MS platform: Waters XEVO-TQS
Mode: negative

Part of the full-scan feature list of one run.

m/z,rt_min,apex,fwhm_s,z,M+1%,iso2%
235.250,2.07,1.3e7,16,-,-,-
231.216,2.07,1.2e7,18,-,-,-
330.340,2.07,1.1e7,14,-,-,-
135.287,2.07,7.9e6,16,-,-,-
330.532,2.07,7.7e6,27,-,-,-
237.171,2.07,7.3e6,16,-,-,-
334.566,2.07,7.1e6,20,-,-,-
332.773,2.07,6.8e6,43,-,-,-
233.329,2.07,6.1e6,22,-,-,-
133.301,2.07,6.0e6,18,-,-,-
332.197,2.07,5.2e6,63,-,-,-
335.014,2.07,5.0e6,18,-,-,-
235.378,2.07,4.2e6,35,-,-,-
232.113,2.07,3.8e6,33,-,-,-
328.675,2.07,3.2e6,29,-,-,-
335.142,2.07,3.1e6,27,-,-,-
329.059,2.07,3.1e6,27,-,-,-
212.902,2.07,3.0e6,10,-,-,-
328.739,2.07,3.0e6,39,-,-,-
336.871,2.07,2.9e6,45,-,-,-
336.423,2.07,2.7e6,27,-,-,-
337.063,2.07,2.7e6,18,-,-,-
203.296,2.07,2.6e6,18,-,-,-
113.192,2.07,2.4e6,14,-,-,-
334.118,2.07,2.3e6,29,-,-,-
188.824,2.07,2.3e6,12,-,-,-
257.983,2.07,2.3e6,37,-,-,-
336.807,2.07,2.2e6,20,-,-,-
239.093,2.07,2.2e6,47,-,-,-
158.085,2.07,2.2e6,35,-,-,-
256.190,2.07,2.1e6,49,-,-,-
257.855,2.07,2.1e6,37,-,-,-
113.128,2.07,2.1e6,24,-,-,-
59.523,2.07,2.1e6,8,-,-,-
180.883,2.07,2.0e6,18,-,-,-
159.750,2.07,1.9e6,20,-,-,-
528.377,2.07,1.8e6,18,-,-,-
224.364,2.07,1.8e6,18,-,-,-
183.316,2.07,1.8e6,12,-,-,-
159.686,2.07,1.6e6,20,-,-,-
189.912,2.07,1.6e6,18,-,-,-
530.106,2.07,1.6e6,22,-,-,-
187.735,2.07,1.5e6,24,-,-,-
156.292,2.07,1.5e6,18,-,-,-
337.191,2.07,1.2e6,22,-,-,-
58.499,2.11,1.3e7,20,-,-,-
330.468,2.11,9.8e6,22,-,-,-
330.724,2.11,8.8e6,14,-,-,-
332.645,2.11,8.8e6,49,-,-,-
330.788,2.11,8.3e6,22,-,-,-
330.404,2.11,8.1e6,22,-,-,-
330.596,2.11,7.7e6,33,-,-,-
333.029,2.11,7.6e6,22,-,-,-
331.044,2.11,7.5e6,16,-,-,-
330.852,2.11,7.0e6,27,-,-,-
333.093,2.11,6.1e6,20,-,-,-
334.758,2.11,5.8e6,27,-,-,-
331.108,2.11,5.1e6,18,-,-,-
330.212,2.11,4.8e6,16,-,-,-
334.886,2.11,4.1e6,47,-,-,-
334.246,2.11,4.0e6,22,-,-,-
335.078,2.11,4.0e6,16,-,-,-
334.182,2.11,3.9e6,37,-,-,-
257.791,2.11,3.9e6,14,-,-,-
331.172,2.11,3.8e6,14,-,-,-
328.419,2.11,3.6e6,39,-,-,-
336.231,2.11,3.5e6,20,-,-,-
59.459,2.11,3.4e6,10,-,-,-
257.663,2.11,3.3e6,18,-,-,-
336.295,2.11,3.2e6,27,-,-,-
256.062,2.11,3.1e6,14,-,-,-
58.306,2.11,3.0e6,33,-,-,-
328.867,2.11,2.9e6,43,-,-,-
328.291,2.11,2.9e6,16,-,-,-
253.885,2.11,2.8e6,49,-,-,-
234.098,2.11,2.7e6,53,-,-,-
183.060,2.11,2.7e6,43,-,-,-
223.340,2.11,2.5e6,67,-,-,-
238.516,2.11,2.5e6,49,-,-,-
225.965,2.11,2.2e6,92,-,-,-
222.123,2.11,2.2e6,24,-,-,-
156.164,2.11,2.2e6,12,-,-,-
61.957,2.11,2.2e6,18,-,-,-
112.872,2.11,2.1e6,20,-,-,-
237.364,2.11,2.1e6,27,-,-,-
112.744,2.11,2.0e6,22,-,-,-
61.765,2.11,1.9e6,12,-,-,-
62.085,2.11,1.9e6,18,-,-,-
58.242,2.11,1.7e6,14,-,-,-
112.680,2.11,1.6e6,24,-,-,-
159.110,2.11,1.6e6,24,-,-,-
255.101,2.11,1.6e6,24,-,-,-
332.069,2.11,1.5e6,16,-,-,-
224.941,2.11,1.4e6,16,-,-,-
236.787,2.14,1.0e7,49,-,-,-
332.517,2.14,9.9e6,22,-,-,-
133.237,2.14,9.5e6,14,-,-,-
332.453,2.14,9.0e6,22,-,-,-
332.325,2.14,9.0e6,20,-,-,-
58.434,2.14,8.2e6,14,-,-,-
237.043,2.14,8.1e6,69,-,-,-
332.837,2.14,7.7e6,20,-,-,-
330.276,2.14,7.6e6,27,-,-,-
332.901,2.14,7.3e6,27,-,-,-
334.630,2.14,6.8e6,20,-,-,-
332.261,2.14,6.8e6,43,-,-,-
137.208,2.14,6.5e6,14,-,-,-
330.660,2.14,6.5e6,45,-,-,-
330.916,2.14,6.4e6,31,-,-,-
332.965,2.14,6.1e6,47,-,-,-
330.980,2.14,5.9e6,24,-,-,-
334.950,2.14,5.4e6,16,-,-,-
233.393,2.14,4.4e6,16,-,-,-
330.148,2.14,3.6e6,33,-,-,-
331.236,2.14,3.4e6,10,-,-,-
224.172,2.14,3.3e6,22,-,-,-
212.710,2.14,3.2e6,61,-,-,-
169.420,2.14,3.1e6,14,-,-,-
135.799,2.14,3.0e6,18,-,-,-
336.359,2.14,2.8e6,14,-,-,-
336.935,2.14,2.7e6,27,-,-,-
182.932,2.14,2.7e6,65,-,-,-
225.901,2.14,2.7e6,29,-,-,-
156.100,2.14,2.7e6,14,-,-,-
189.848,2.14,2.6e6,27,-,-,-
61.893,2.14,2.6e6,35,-,-,-
159.814,2.14,2.3e6,45,-,-,-
238.452,2.14,2.3e6,33,-,-,-
224.108,2.14,2.2e6,16,-,-,-
156.996,2.14,2.2e6,22,-,-,-
59.779,2.14,2.1e6,8,-,-,-
333.285,2.14,2.1e6,10,-,-,-
221.355,2.14,1.9e6,47,-,-,-
158.149,2.14,1.8e6,29,-,-,-
190.040,2.14,1.8e6,16,-,-,-
213.222,2.14,1.8e6,18,-,-,-
254.077,2.14,1.8e6,22,-,-,-
234.034,2.14,1.8e6,18,-,-,-
226.221,2.14,1.7e6,14,-,-,-
231.921,2.14,1.6e6,12,-,-,-
329.187,2.14,1.6e6,20,-,-,-
324.833,2.14,1.6e6,22,-,-,-
183.381,2.14,1.6e6,12,-,-,-
324.705,2.14,1.2e6,12,-,-,-
236.723,2.18,1.1e7,57,-,-,-
236.979,2.18,9.2e6,69,-,-,-
332.581,2.18,8.4e6,41,-,-,-
237.107,2.18,8.4e6,73,-,-,-
236.467,2.18,8.1e6,104,-,-,-
334.694,2.18,7.1e6,20,-,-,-
169.228,2.18,6.5e6,24,-,-,-
333.221,2.18,4.6e6,18,-,-,-
336.743,2.18,3.2e6,41,-,-,-
332.133,2.18,3.0e6,37,-,-,-
182.612,2.18,2.7e6,12,-,-,-
141.050,2.18,2.6e6,18,-,-,-
213.094,2.18,2.6e6,43,-,-,-
253.692,2.18,2.5e6,20,-,-,-
156.804,2.18,2.5e6,51,-,-,-
182.676,2.18,2.5e6,39,-,-,-
257.471,2.18,2.1e6,116,-,-,-
233.457,2.18,2.1e6,14,-,-,-
156.612,2.18,1.8e6,24,-,-,-
62.149,2.18,1.7e6,14,-,-,-
226.157,2.18,1.7e6,24,-,-,-
157.765,2.18,1.6e6,12,-,-,-
257.535,2.21,2.4e6,51,-,-,-
328.163,2.21,1.9e6,43,-,-,-
253.628,2.21,1.7e6,24,-,-,-
322.464,2.21,1.3e6,22,-,-,-
234.290,2.24,1.3e7,65,-,-,-
212.646,2.24,2.5e6,75,-,-,-
158.021,2.24,2.1e6,20,-,-,-
232.241,2.28,1.3e7,37,-,-,-
230.320,2.28,1.1e7,77,-,-,-
202.912,2.28,3.0e6,53,-,-,-
189.784,2.28,1.7e6,45,-,-,-
236.851,2.31,1.0e7,106,-,-,-
232.177,2.31,5.6e6,33,-,-,-
230.192,2.31,3.8e6,51,-,-,-
225.773,2.31,2.6e6,82,-,-,-
183.124,2.31,2.5e6,75,-,-,-
255.165,2.31,2.3e6,69,-,-,-
212.518,2.31,2.2e6,31,-,-,-
238.388,2.31,2.1e6,31,-,-,-
324.449,2.31,1.6e6,31,-,-,-
514.228,2.34,7.4e6,8,-,-,-
236.403,2.34,7.2e6,77,-,-,-
514.356,2.34,7.0e6,8,-,-,-
514.484,2.34,5.6e6,8,-,-,-
514.292,2.34,5.6e6,10,-,-,-
514.164,2.34,5.0e6,8,-,-,-
514.100,2.34,4.2e6,8,-,-,-
514.548,2.34,3.8e6,8,-,-,-
514.036,2.34,3.6e6,8,-,-,-
514.420,2.34,3.6e6,10,-,-,-
221.803,2.34,3.0e6,80,-,-,-
225.389,2.34,2.9e6,10,-,-,-
328.931,2.34,2.7e6,55,-,-,-
223.404,2.34,2.7e6,57,-,-,-
